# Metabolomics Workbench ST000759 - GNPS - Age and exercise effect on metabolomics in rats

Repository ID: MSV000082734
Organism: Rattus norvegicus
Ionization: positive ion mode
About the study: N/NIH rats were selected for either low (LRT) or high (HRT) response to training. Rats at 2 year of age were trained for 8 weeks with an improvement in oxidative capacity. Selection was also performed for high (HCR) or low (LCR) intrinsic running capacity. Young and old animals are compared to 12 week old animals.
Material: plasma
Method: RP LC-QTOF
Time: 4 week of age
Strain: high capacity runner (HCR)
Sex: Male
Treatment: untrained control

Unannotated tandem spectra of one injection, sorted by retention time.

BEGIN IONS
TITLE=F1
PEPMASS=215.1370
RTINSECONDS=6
198.1274 12
196.9425 11
174.0042 14
173.1279 48
170.0843 10
155.1158 12
154.9757 69
154.9327 34
131.9612 28
131.0825 37
123.0820 11
113.9505 100
112.9219 14
71.9438 11
END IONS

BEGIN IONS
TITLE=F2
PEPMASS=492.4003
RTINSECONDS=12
475.2766 100
419.2152 47
409.2159 4
363.1566 76
307.0951 30
251.0348 18
102.1231 25
88.1091 3
END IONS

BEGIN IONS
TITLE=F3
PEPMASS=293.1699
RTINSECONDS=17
256.9533 24
251.1347 19
251.1029 27
237.1022 43
233.0572 19
232.9615 16
210.1134 25
209.1062 19
192.1051 37
172.9800 39
149.0162 20
127.0810 19
102.1223 100
88.1092 37
END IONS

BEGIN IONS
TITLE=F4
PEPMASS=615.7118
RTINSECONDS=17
610.3476 40
610.0133 100
604.6700 28
604.3378 61
598.6615 15
503.2837 18
459.2596 20
415.2372 18
371.2122 20
327.1872 17
283.1617 15
177.1034 36
133.0797 62
89.0564 33
END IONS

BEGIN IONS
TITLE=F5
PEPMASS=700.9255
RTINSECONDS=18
700.9249 100
696.9206 29
696.6695 33
692.6620 19
692.4113 18
503.3052 7
459.2758 9
415.2539 9
371.2254 7
327.2025 8
283.1724 9
177.1115 17
133.0858 32
89.0605 16
END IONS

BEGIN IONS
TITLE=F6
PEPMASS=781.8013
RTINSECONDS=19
781.8030 100
776.4633 13
776.1278 38
770.7861 6
770.4525 21
764.7786 5
459.2802 4
415.2542 4
371.2269 4
327.1997 5
239.1491 4
177.1116 8
133.0852 13
89.0602 5
END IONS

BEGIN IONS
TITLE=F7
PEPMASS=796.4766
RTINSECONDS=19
796.4794 100
791.1415 13
790.8034 29
787.9604 4
785.4623 6
785.1281 12
716.9303 3
415.2536 4
371.2298 4
327.2032 4
283.1731 3
177.1115 6
133.0850 11
89.0603 4
END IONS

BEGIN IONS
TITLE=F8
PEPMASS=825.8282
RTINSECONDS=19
825.8290 100
820.4872 20
820.1531 31
817.9838 4
814.8134 10
814.4779 11
808.4695 4
459.2799 4
415.2556 4
371.2302 5
327.2012 5
177.1111 8
133.0850 16
89.0598 5
END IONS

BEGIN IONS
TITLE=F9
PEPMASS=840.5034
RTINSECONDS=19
840.5052 100
835.1644 9
834.8243 25
831.9873 4
829.4886 4
829.1580 10
823.4803 3
459.2807 3
415.2547 3
371.2284 4
327.2020 3
177.1104 5
133.0852 8
89.0601 3
END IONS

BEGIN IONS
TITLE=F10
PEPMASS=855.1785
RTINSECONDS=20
855.1791 100
851.0037 3
849.8405 9
849.5051 27
844.1655 4
843.8268 10
827.5076 3
459.2765 3
415.2526 3
371.2279 3
327.1976 3
283.1760 3
177.1118 4
133.0855 8
END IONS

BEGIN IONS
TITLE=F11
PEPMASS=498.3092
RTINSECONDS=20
492.9494 33
487.2739 29
486.9396 100
481.2634 66
459.2602 26
415.2363 28
371.2118 21
327.1883 19
283.1625 19
239.1384 18
195.1131 15
177.1035 36
133.0795 70
89.0563 53
END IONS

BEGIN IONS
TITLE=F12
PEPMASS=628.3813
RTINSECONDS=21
628.3777 100
626.3046 6
619.8690 84
611.3584 36
530.8152 9
464.9544 4
448.8112 5
292.8754 13
283.1754 6
239.1474 4
177.1116 9
133.0855 13
112.8942 6
89.0607 7
END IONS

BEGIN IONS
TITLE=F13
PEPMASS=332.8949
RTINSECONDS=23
332.8937 26
234.9168 61
136.9397 100
END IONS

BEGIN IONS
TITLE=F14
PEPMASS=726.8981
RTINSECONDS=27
726.8958 100
718.3867 29
696.3715 2
629.3060 3
585.2875 4
541.2574 4
497.2421 4
453.2101 4
409.1946 2
365.1538 3
321.1299 3
277.1076 3
177.1095 2
133.0861 2
END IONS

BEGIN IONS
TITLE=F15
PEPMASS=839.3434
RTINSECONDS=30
839.3407 12
453.1665 100
425.1357 46
END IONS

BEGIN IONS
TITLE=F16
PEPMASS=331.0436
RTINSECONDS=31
331.0469 100
314.1471 5
296.2342 15
287.0559 25
278.2183 9
269.0461 23
251.0356 11
225.0531 18
207.0423 11
183.0461 5
181.0637 10
163.0539 6
124.0098 5
98.9845 6
END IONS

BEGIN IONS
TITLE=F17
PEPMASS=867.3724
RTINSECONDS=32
867.3718 15
454.8844 16
453.1675 100
451.7310 3
END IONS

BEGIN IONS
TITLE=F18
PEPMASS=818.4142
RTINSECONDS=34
818.4118 30
432.2390 52
415.2122 100
404.2072 16
387.1805 27
281.1388 5
267.1218 2
135.0801 3
119.0854 11
END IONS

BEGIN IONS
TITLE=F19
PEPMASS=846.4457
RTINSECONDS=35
846.4407 19
432.2377 48
415.2110 100
397.2018 4
295.1179 4
281.1389 13
135.0803 6
119.0855 15
END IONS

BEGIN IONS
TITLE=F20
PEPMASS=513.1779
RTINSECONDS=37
513.1805 100
507.3101 3
455.1745 3
453.2354 3
453.1601 27
415.2127 2
379.1071 3
259.0660 4
233.0457 2
215.0384 2
185.0104 3
133.0855 2
124.9911 4
99.0914 6
END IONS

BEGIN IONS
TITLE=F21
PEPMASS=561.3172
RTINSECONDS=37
561.3221 100
544.3989 5
543.3283 42
525.3079 7
486.1692 19
485.1505 9
471.1407 21
469.1549 5
443.1488 15
429.1358 8
184.0739 10
147.1120 35
147.0752 9
130.0861 10
END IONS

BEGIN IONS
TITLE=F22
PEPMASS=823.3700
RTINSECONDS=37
823.3728 35
453.1669 4
437.1937 100
409.1631 11
END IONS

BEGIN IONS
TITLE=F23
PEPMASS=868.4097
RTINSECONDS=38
454.1707 95
453.1661 100
END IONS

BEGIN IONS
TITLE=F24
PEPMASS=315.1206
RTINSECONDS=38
298.2412 7
297.2487 9
280.2379 34
269.1906 10
256.1324 8
227.1107 8
219.0957 8
194.1247 7
187.1126 14
159.0370 6
150.0300 8
149.0598 100
105.0329 20
77.0435 7
END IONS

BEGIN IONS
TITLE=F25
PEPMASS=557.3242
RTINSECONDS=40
551.6718 12
546.0032 8
540.3251 4
497.2693 4
497.2044 78
437.1797 7
372.2358 4
371.2182 4
363.1259 18
229.0548 11
143.1537 22
143.1177 100
133.0850 6
89.0593 4
END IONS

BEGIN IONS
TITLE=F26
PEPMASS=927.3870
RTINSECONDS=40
927.3821 58
867.3614 18
513.1799 100
513.1221 8
455.1711 4
454.1718 3
453.1637 19
437.1917 2
END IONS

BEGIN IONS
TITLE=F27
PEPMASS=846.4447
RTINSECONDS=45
846.4429 15
432.2386 29
415.2113 100
397.2002 2
281.1386 7
135.0803 3
119.0858 10
END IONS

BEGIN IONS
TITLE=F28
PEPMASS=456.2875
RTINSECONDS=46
456.2871 100
454.7444 4
439.3290 25
421.3350 5
403.3271 6
327.1966 3
133.0861 5
88.1128 73
END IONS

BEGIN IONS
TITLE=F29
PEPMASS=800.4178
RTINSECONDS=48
800.4172 35
432.2391 27
415.2116 100
397.1997 2
386.2100 27
369.1837 55
313.1197 14
281.1382 6
135.0800 3
119.0853 10
END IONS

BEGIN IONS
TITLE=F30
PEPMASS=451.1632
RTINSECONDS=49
451.1623 100
434.1760 7
433.8954 2
433.1589 5
395.1027 14
391.1645 20
387.1982 3
377.0909 6
350.0978 2
339.0425 2
331.1279 11
275.0685 2
175.0171 4
119.0853 2
END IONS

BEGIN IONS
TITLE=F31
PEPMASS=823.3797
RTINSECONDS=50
823.3793 100
455.1693 53
454.1705 21
453.1677 54
439.1970 23
438.1993 29
437.1945 84
425.1516 2
416.2201 3
409.1650 73
408.1889 22
408.1397 3
407.1829 12
407.1370 4
END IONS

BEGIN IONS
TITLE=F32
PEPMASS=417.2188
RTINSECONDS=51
417.2195 100
400.1982 40
344.1351 20
343.1321 7
288.0725 4
283.1436 5
282.1421 4
136.0826 4
135.0799 7
134.0694 3
133.0654 5
121.0928 10
120.0893 38
119.0857 58
END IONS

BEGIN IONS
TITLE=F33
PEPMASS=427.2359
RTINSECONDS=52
427.2357 100
410.3218 9
392.2876 2
344.9906 1
344.9766 1
323.0340 2
284.1779 1
283.1708 2
262.9838 2
133.0854 1
119.0844 2
89.0585 1
59.0864 1
59.0624 23
END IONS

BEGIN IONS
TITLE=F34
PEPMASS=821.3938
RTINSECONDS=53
821.3855 41
479.2435 3
453.1681 54
437.1944 100
423.1566 7
407.1834 79
407.1373 7
END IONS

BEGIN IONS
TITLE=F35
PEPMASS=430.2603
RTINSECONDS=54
430.2577 100
413.1945 27
395.1857 4
385.2060 18
370.1842 3
279.1213 14
263.1281 4
251.1279 72
135.0817 2
133.0639 88
119.0876 3
105.0681 3
102.1311 2
88.1123 24
END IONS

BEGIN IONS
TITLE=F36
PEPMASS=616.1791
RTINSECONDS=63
616.1772 100
614.2299 1
599.4332 1
557.1618 12
498.1491 1
133.0872 1
END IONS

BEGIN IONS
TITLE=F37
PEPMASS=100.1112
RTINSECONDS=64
100.1135 100
83.0867 76
58.0672 3
55.0566 92
53.0406 3
END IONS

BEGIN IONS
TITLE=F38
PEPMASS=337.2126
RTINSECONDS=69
337.2146 76
320.2944 2
319.2074 7
254.1550 3
216.9458 6
159.1178 3
154.0858 3
151.0750 2
133.0651 17
127.0856 3
119.0874 2
59.0627 100
END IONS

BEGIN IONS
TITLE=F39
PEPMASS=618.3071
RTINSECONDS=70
618.3091 100
582.2972 1
559.1703 6
558.2887 12
558.1729 1
519.2483 1
502.2621 5
499.2072 2
479.1882 1
455.1873 4
443.1872 2
343.1949 1
319.1940 5
104.1067 3
END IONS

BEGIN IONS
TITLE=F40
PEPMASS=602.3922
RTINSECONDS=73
602.3937 15
544.3410 100
526.3300 7
184.0735 15
104.1071 2
END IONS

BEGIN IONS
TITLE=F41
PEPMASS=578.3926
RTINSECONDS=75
578.3938 16
520.3403 100
502.3300 6
184.0732 14
104.1074 2
END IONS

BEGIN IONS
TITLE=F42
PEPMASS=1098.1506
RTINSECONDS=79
1098.1555 100
1086.6584 26
1085.6584 35
1061.6212 3
1039.6525 4
590.3293 4
567.3276 11
566.3222 30
558.2964 3
543.3336 4
543.3122 3
542.3234 19
520.3386 3
507.2526 7
END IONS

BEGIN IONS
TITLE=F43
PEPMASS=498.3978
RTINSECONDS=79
498.4006 100
481.3757 23
480.3297 5
399.2480 2
372.9773 2
327.2018 40
186.0776 15
185.0760 20
184.0724 41
177.1129 5
133.0856 11
127.0033 1
124.9998 2
89.0603 5
END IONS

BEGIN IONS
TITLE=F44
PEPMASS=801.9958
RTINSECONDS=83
801.9892 47
742.2918 4
566.3229 24
558.2888 3
544.3399 3
543.3263 4
542.3221 100
520.3367 4
518.3208 19
507.2489 5
483.2495 26
104.1063 4
END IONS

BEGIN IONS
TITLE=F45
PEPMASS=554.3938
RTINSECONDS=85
554.3909 17
496.3399 100
478.3284 5
184.0723 35
END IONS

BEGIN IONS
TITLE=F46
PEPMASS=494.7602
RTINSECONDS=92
477.2112 10
473.2705 31
435.1714 100
431.2056 30
184.0719 86
88.1112 14
END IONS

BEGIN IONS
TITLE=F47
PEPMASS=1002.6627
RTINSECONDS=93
1002.6567 100
991.6725 17
910.5433 1
754.9859 1
518.3210 3
510.3543 1
496.3373 5
478.3298 1
184.0711 1
104.1077 1
END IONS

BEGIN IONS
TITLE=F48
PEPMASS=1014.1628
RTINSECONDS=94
1014.1556 87
519.3256 21
518.3212 100
510.3553 2
460.2527 3
459.2476 29
104.1072 2
END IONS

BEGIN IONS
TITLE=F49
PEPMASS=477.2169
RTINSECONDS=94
477.2135 80
460.2755 3
435.1721 100
434.2309 11
379.1101 23
314.2786 2
229.0022 45
183.0393 34
165.0290 19
159.0254 6
147.0175 7
117.0100 6
71.0537 2
END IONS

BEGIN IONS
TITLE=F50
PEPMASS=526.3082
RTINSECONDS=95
526.3053 99
518.3270 100
509.4101 11
508.3184 6
491.3470 5
478.2727 12
475.2227 14
466.1550 5
459.2509 35
313.2841 10
235.1140 4
203.0057 6
133.0823 5
104.1081 19
END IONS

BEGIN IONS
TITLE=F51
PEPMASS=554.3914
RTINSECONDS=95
554.3950 13
496.3405 100
478.3306 8
184.0735 14
104.1067 3
END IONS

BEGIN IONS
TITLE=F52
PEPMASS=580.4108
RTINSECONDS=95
522.3565 100
497.3403 3
496.3452 3
184.0725 32
104.1075 3
END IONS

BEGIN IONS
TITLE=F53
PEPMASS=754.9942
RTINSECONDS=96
754.9916 51
518.3222 100
496.3399 75
478.3281 7
459.2464 20
184.0722 7
104.1069 5
END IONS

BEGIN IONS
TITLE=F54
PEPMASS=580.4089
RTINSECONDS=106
580.4105 15
522.3561 100
504.3448 7
184.0725 11
104.1065 2
END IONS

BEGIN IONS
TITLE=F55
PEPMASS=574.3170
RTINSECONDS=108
574.3167 100
557.2961 98
544.3416 15
514.3088 8
458.1559 11
434.2458 9
423.2121 10
421.2007 28
374.2303 9
365.2498 19
186.0737 9
184.0729 18
119.0845 26
100.1131 10
END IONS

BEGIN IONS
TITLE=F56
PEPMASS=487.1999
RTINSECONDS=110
487.2029 100
427.2589 1
383.1912 1
353.1306 6
275.1422 1
219.0543 12
157.0616 1
END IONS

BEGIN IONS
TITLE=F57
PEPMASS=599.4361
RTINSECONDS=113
599.4314 100
539.3594 3
526.2913 4
512.3644 12
511.3552 7
510.3582 6
470.2325 2
436.2536 2
337.2068 2
319.1944 93
219.1724 3
184.0712 4
104.1059 2
END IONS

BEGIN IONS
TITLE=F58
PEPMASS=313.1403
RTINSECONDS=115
296.1985 11
271.1266 4
235.1502 32
220.1261 35
212.1373 3
205.1036 9
205.0863 28
149.0218 100
121.0274 9
102.1279 4
91.0558 87
65.0413 4
END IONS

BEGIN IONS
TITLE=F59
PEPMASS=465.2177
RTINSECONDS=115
465.2177 29
331.1451 44
313.1374 14
283.1670 8
281.1042 12
259.0182 8
237.1646 28
235.1468 100
225.0692 9
223.1451 9
220.1235 25
197.0717 9
195.0423 8
119.0844 10
END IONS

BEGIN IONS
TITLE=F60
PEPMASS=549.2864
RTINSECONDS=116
532.2793 100
531.3637 36
490.2386 82
489.2292 16
435.1690 10
412.1817 6
263.1290 5
185.0753 14
184.0719 68
120.0886 9
119.0848 22
105.1099 8
104.1074 24
59.0629 38
END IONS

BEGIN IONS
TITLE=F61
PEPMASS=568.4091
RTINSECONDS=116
568.4084 14
510.3554 100
492.3439 7
184.0724 13
104.1066 2
END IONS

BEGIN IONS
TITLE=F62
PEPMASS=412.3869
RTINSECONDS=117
412.3865 100
395.3959 3
395.3187 4
377.3128 5
352.3284 2
325.1913 4
313.1470 2
305.6951 3
297.2004 6
119.0819 1
102.1307 1
100.1139 30
88.1129 7
59.0622 44
END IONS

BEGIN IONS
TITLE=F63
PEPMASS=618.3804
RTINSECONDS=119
618.3781 100
616.4141 1
573.2469 1
559.1732 2
559.1533 1
558.1661 1
533.3358 3
531.2724 2
474.2768 1
473.2619 1
397.2051 1
88.1127 22
END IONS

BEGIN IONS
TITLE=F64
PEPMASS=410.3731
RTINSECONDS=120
410.3745 100
393.3212 3
393.2658 1
392.3233 2
375.2555 3
352.3130 2
294.2201 1
251.1583 1
180.1083 1
179.1080 1
166.0966 1
151.0770 2
149.0215 2
59.0624 42
END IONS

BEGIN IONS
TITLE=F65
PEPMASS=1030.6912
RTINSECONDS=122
1030.6938 100
1019.7166 8
999.4420 3
986.6724 3
970.4836 4
968.9280 2
553.2547 2
548.3068 6
533.3441 4
532.3362 22
531.2839 2
500.3432 4
473.2653 4
104.1076 5
END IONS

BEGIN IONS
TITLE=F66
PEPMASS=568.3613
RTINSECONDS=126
568.3594 100
551.4487 1
551.2307 2
550.3131 2
533.4839 1
533.4551 2
510.3559 26
509.2607 1
492.3455 2
465.2347 4
385.2878 1
327.2882 1
184.0721 43
124.9994 2
END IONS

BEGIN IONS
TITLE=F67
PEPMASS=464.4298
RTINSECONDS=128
464.4324 100
447.3502 5
447.2283 2
447.0934 2
446.3070 19
429.0883 4
390.2801 4
310.3089 17
297.0861 4
292.2990 24
282.0473 3
224.0636 2
109.1018 3
88.1123 64
END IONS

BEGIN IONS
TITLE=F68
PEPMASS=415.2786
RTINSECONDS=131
415.2837 30
355.2477 6
355.2162 15
313.2045 2
295.1949 100
END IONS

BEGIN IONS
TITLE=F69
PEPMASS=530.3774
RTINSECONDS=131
530.3795 100
528.6947 1
471.3070 34
347.3126 4
341.3058 12
131.0087 1
104.1072 1
END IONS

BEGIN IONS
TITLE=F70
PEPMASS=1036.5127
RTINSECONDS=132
1036.5142 44
562.3300 2
548.3569 3
548.3046 45
547.3573 8
546.3672 3
546.3462 6
531.2777 100
489.2195 2
411.1860 4
397.2008 6
307.1151 2
235.1502 2
119.0850 4
END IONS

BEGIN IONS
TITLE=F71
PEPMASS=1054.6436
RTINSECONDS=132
1054.6442 25
524.3726 100
506.3627 2
184.0723 7
END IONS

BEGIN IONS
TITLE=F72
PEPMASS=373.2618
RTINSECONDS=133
373.2577 74
356.2869 34
356.2422 6
356.1135 18
355.2115 6
338.3182 9
338.2777 33
295.1958 100
284.2649 37
264.2376 42
263.2362 12
246.2294 20
83.0883 7
81.0689 11
END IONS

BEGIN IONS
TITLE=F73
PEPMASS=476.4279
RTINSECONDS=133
476.4318 17
416.2848 9
356.2548 10
356.2195 27
355.2531 4
355.2154 10
314.2097 4
296.1978 100
295.1943 52
100.1124 3
END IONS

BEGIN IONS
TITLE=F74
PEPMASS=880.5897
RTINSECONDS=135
880.5900 37
820.5661 60
819.5598 10
624.3430 7
623.3443 6
548.3029 40
547.3564 7
546.3548 18
531.2725 100
397.2009 6
350.3289 12
333.3010 5
151.0949 5
119.0859 5
END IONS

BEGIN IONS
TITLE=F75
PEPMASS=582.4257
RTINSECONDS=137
582.4252 13
524.3714 100
506.3614 8
184.0730 12
104.1072 2
END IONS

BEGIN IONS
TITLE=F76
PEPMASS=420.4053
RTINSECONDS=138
420.4045 44
403.3094 14
403.1362 9
385.2895 10
371.1042 10
367.3361 7
355.0773 19
325.0470 16
313.0085 15
266.9963 3
237.0833 13
171.1369 100
149.0229 12
88.1130 73
END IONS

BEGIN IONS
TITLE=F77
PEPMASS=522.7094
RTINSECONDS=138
505.4217 17
504.3463 100
469.3830 22
459.2328 5
342.3221 9
339.2891 9
184.0715 79
104.1053 31
88.1129 12
86.0947 8
END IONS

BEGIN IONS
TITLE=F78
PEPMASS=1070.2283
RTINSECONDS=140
1070.2194 100
1047.7399 3
805.0295 3
547.3582 24
546.3534 89
488.2874 4
487.2800 22
END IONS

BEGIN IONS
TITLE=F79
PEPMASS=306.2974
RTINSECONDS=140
306.3013 38
289.2738 92
219.1878 4
219.1711 4
107.0712 100
89.0610 36
88.1124 11
71.0885 2
57.0733 3
END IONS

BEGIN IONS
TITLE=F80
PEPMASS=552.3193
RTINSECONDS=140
552.3256 100
535.3066 3
506.3629 5
496.3393 27
478.3287 6
449.2605 4
313.2767 2
280.1216 2
235.1455 3
186.0746 2
185.0770 6
184.0723 33
104.1048 2
88.1125 21
END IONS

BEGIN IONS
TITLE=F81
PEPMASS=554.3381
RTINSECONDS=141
554.3360 64
546.3524 32
537.1963 100
503.2580 8
496.3366 13
494.1770 9
487.2854 15
481.1476 4
433.1553 25
377.0941 67
321.0325 19
203.0116 7
147.0167 7
104.1062 6
END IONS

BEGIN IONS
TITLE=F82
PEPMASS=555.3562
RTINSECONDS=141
555.3535 100
538.3475 87
538.1976 40
522.3488 9
497.3451 9
452.2919 10
434.1501 15
378.0905 15
377.0884 8
322.0272 11
312.1204 8
299.1202 9
184.0731 32
104.1079 11
END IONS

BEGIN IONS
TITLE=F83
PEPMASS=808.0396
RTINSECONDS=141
808.0342 28
546.3531 100
487.2794 24
END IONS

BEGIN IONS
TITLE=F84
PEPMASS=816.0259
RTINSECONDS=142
816.0175 41
562.3248 100
547.3389 2
546.3557 49
503.2555 16
487.2856 8
487.2599 2
104.1058 4
END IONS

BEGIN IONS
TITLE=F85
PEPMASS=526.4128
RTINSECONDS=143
524.7031 6
508.3675 83
506.3600 3
449.2932 4
343.3119 6
342.3099 3
186.0776 35
185.0765 49
184.0731 100
124.9998 7
106.1123 3
105.1109 10
104.1076 26
86.0971 5
END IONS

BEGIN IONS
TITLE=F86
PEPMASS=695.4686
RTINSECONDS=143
695.4630 40
664.2597 4
661.2192 4
605.1978 6
580.5377 4
562.3197 6
554.8381 3
554.3347 100
546.3527 4
524.3696 2
262.0795 4
203.0078 2
104.1073 7
END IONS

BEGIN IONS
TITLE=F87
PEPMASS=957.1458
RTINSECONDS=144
957.1458 100
954.0861 1
937.5260 1
901.4601 4
816.0176 19
786.4834 2
675.2248 1
617.1834 1
616.1757 1
562.3323 3
546.3535 40
487.2784 6
104.1068 5
END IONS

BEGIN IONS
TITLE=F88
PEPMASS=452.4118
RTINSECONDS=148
435.3693 47
239.1495 100
195.1224 3
177.1115 8
151.0962 3
133.0858 25
89.0605 14
END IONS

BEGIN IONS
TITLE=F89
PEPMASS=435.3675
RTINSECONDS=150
435.3640 100
417.3403 2
417.3245 5
375.2331 23
352.1944 12
352.1520 1
239.1471 48
229.0014 2
195.1161 3
151.0934 2
133.0857 13
89.0624 13
88.1118 8
59.0617 5
END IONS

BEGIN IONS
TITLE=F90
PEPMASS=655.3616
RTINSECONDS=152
638.3092 100
637.3071 5
582.2475 32
581.2452 9
526.1855 10
525.1817 3
393.0875 2
337.0242 2
END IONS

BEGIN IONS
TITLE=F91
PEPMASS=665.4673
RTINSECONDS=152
655.3279 20
654.3373 38
638.3075 100
637.2998 72
605.3254 14
605.2438 22
582.2487 77
581.2588 19
581.2325 25
447.1748 22
446.1575 28
317.1482 15
184.0715 64
100.1130 49
END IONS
